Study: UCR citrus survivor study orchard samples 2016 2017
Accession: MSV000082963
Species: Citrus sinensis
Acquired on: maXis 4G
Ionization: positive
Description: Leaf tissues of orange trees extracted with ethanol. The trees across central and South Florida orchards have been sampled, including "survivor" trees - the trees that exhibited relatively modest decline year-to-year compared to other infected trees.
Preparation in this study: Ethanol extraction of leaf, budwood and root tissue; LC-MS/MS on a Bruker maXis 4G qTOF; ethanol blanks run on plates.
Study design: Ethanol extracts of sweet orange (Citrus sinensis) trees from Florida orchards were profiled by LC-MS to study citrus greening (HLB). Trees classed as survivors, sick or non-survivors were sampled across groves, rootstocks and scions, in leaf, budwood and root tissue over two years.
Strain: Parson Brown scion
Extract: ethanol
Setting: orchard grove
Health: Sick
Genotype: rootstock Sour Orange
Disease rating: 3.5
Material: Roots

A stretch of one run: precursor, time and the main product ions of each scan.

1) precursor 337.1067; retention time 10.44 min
{"mz_array": [132.963,192.074,200.073,227.118,229.082,248.267,252.126,270.893,271.953,273.207,281.081,310.910,326.184,337.106], "intensity_array": [15,10,11,13,9,10,9,10,15,9,11,11,13,100]}

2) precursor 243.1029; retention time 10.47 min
{"mz_array": [83.084,115.056,117.070,131.049,132.999,173.056,186.935,189.055,189.126,203.073,212.149,214.072,220.905,243.099], "intensity_array": [7,12,7,19,7,9,7,38,11,14,8,10,10,100]}

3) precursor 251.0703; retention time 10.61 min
{"mz_array": [176.064,200.041,208.943,214.903,225.149,226.958,227.945,229.994,232.931,244.900,245.962,247.971,249.153,251.071], "intensity_array": [4,5,5,4,4,6,11,4,6,4,6,6,5,100]}

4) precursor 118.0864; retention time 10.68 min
{"mz_array": [76.932,118.086], "intensity_array": [5,100]}

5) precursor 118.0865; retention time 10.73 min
{"mz_array": [94.944,118.087], "intensity_array": [5,100]}

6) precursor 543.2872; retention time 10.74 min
{"mz_array": [116.048,121.030,128.062,134.061,135.063,144.056,152.073,159.082,187.075,218.115,219.119,292.906,451.489,543.291], "intensity_array": [8,11,7,44,11,7,9,7,31,20,7,7,8,100]}

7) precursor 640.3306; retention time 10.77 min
{"mz_array": [121.028,144.059,166.050,187.037,203.073,204.073,206.157,289.177,293.138,314.291,328.194,396.250,397.258,640.330], "intensity_array": [22,15,64,17,28,19,14,13,12,15,35,90,27,100]}

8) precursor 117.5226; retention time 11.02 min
{"mz_array": [76.933,112.953], "intensity_array": [100,93]}

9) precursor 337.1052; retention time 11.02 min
{"mz_array": [126.983,149.132,202.147,233.872,252.847,270.834,290.010,291.851,294.927,298.868,308.898,333.076,335.158,337.107], "intensity_array": [7,7,9,8,8,12,7,7,7,6,10,9,6,100]}

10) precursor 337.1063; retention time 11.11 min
{"mz_array": [132.964,183.969,209.099,217.155,272.964,275.923,282.077,297.967,298.313,299.312,308.864,331.886,335.254,337.107], "intensity_array": [12,14,9,13,12,8,12,18,100,28,9,8,12,74]}

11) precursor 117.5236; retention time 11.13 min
{"mz_array": [76.933], "intensity_array": [100]}

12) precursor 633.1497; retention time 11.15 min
{"mz_array": [160.095,225.045,227.049,252.176,299.066,301.068,338.101,339.104,356.072,357.067,587.254,588.258,589.260,633.150], "intensity_array": [4,8,5,4,5,5,19,9,10,9,8,5,9,100]}
